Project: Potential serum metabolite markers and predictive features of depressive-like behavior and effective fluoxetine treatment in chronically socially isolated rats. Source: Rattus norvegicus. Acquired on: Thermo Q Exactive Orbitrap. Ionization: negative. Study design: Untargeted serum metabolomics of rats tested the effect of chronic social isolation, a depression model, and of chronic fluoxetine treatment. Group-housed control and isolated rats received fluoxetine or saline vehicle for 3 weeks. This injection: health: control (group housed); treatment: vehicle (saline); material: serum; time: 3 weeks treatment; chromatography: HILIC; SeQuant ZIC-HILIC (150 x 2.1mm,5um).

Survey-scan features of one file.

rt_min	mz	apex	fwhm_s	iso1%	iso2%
1.36	183.1034	5.4e5	14	-	-
1.36	229.1448	4.8e5	14	-	-
1.36	225.1137	3.3e5	14	-	-
1.36	143.0725	3.2e5	10	-	-
1.36	299.2590	2.7e5	10	-	-
1.36	351.2178	2.6e5	14	-	-
1.36	329.2333	2.6e5	14	-	-
1.36	331.1914	2.3e5	14	-	-
1.36	153.0568	2.3e5	14	-	-
1.36	145.0881	1.9e5	14	-	-
1.36	333.2071	1.9e5	17	-	-
1.36	199.0983	1.8e5	10	-	-
1.36	125.9302	1.5e5	27	-	-
1.36	204.0306	9.4e4	14	-	-
1.36	349.2019	8.7e4	23	-	-
1.36	327.2177	8.2e4	14	-	-
1.36	173.1191	7.6e4	17	-	-
1.36	375.2180	7.5e4	10	-	-
1.36	235.0285	7.5e4	17	-	-
1.36	377.2332	6.2e4	10	-	-
1.36	269.1393	5.9e4	14	-	-
1.36	169.0880	5.5e4	14	-	-
1.36	122.0261	5.4e4	10	-	-
1.36	251.1290	4.7e4	10	-	-
1.36	239.1292	3.9e4	14	-	-
1.36	194.0829	3.5e4	14	-	-
1.36	299.1863	3.4e4	14	-	-
1.42	83.0255	3.3e5	16	-	-
1.42	271.1550	4.4e4	14	-	-
1.42	134.0009	3.6e4	14	-	-
1.42	241.1449	3.1e4	14	-	-
1.42	118.0061	1.6e4	24	-	-
1.53	91.0043	5.4e5	49	-	-
1.53	121.0308	4.4e5	16	-	-
1.53	136.8643	1.3e5	33	-	-
1.58	135.0311	6.1e5	10	-	-
1.58	186.0463	5.1e5	13	-	-
1.58	120.9025	3.4e5	13	-	-
1.58	163.0411	3.4e5	23	-	-
1.58	160.8980	2.9e5	20	-	-
1.58	156.0676	2.6e5	16	-	-
1.58	162.8951	2.4e5	16	-	-
1.58	143.0361	2.1e5	23	-	-
1.58	195.8116	1.8e5	13	-	-
1.58	125.0256	1.7e5	26	-	-
1.58	241.1083	1.6e5	13	-	-
1.63	89.0157	5.1e5	13	-	-
1.63	89.0149	4.5e5	13	-	-
1.63	89.0315	4.2e5	16	-	-
1.63	134.8960	1.7e5	36	-	-
1.69	230.1036	3.0e5	19	-	-
1.69	203.0932	1.7e5	20	-	-
1.69	257.0124	1.1e5	23	-	-
1.74	147.0133	2.5e5	10	-	-
1.74	173.0464	9.0e4	20	-	-
1.74	201.0390	7.1e4	19	-	-
1.80	337.0387	5.9e5	10	-	-
1.80	389.0910	5.6e5	13	-	-
1.80	474.1537	3.4e5	10	-	-
1.80	475.2332	2.3e5	16	-	-
1.80	75.0089	1.3e5	26	-	-
1.80	243.9680	1.1e5	16	-	-
1.80	291.0910	5.1e4	16	-	-
1.85	188.9503	2.1e5	32	-	-
1.85	101.0254	1.3e5	13	-	-
1.85	216.0880	1.3e5	16	-	-
1.90	161.0465	4.5e5	16	-	-
1.90	279.0000	2.1e5	19	-	-
1.90	100.9346	2.0e5	52	-	-
1.90	264.9659	1.3e5	13	-	-
1.90	174.0779	9.2e4	19	-	-
1.90	219.0515	3.3e4	19	-	-
1.96	73.0294	6.1e5	13	-	-
1.96	115.0050	3.5e5	13	-	-
1.96	160.0414	2.4e5	13	-	-
1.96	159.0308	6.8e4	26	-	-
1.96	209.0462	6.7e4	10	-	-
1.96	275.0231	6.7e4	16	-	-
1.96	199.8055	6.4e4	19	-	-
1.96	263.0229	5.5e4	13	-	-
1.96	469.2259	3.6e4	13	-	-
1.96	263.0050	2.5e4	29	-	-
2.01	99.0097	4.4e5	13	-	-
2.01	274.0390	4.1e5	13	12	-
2.01	231.0334	3.3e5	13	-	-
2.01	177.0235	3.0e5	16	-	-
2.01	152.9874	2.7e5	13	-	-
2.01	247.0281	2.2e5	23	-	-
2.01	192.9818	2.1e5	13	-	-
2.01	373.1322	1.4e5	19	-	-
2.01	191.9981	1.1e5	10	-	-
2.01	276.0183	1.0e5	13	-	-
2.01	293.0156	9.4e4	13	-	-
2.01	160.8431	6.8e4	29	-	-
2.01	233.0127	5.8e4	10	-	-
2.06	327.1449	4.0e5	13	16	-
2.06	74.0330	1.8e5	13	-	-
2.06	324.0005	1.8e5	36	-	-
2.06	173.0827	9.0e4	23	-	-
2.06	361.1172	5.6e4	13	-	-
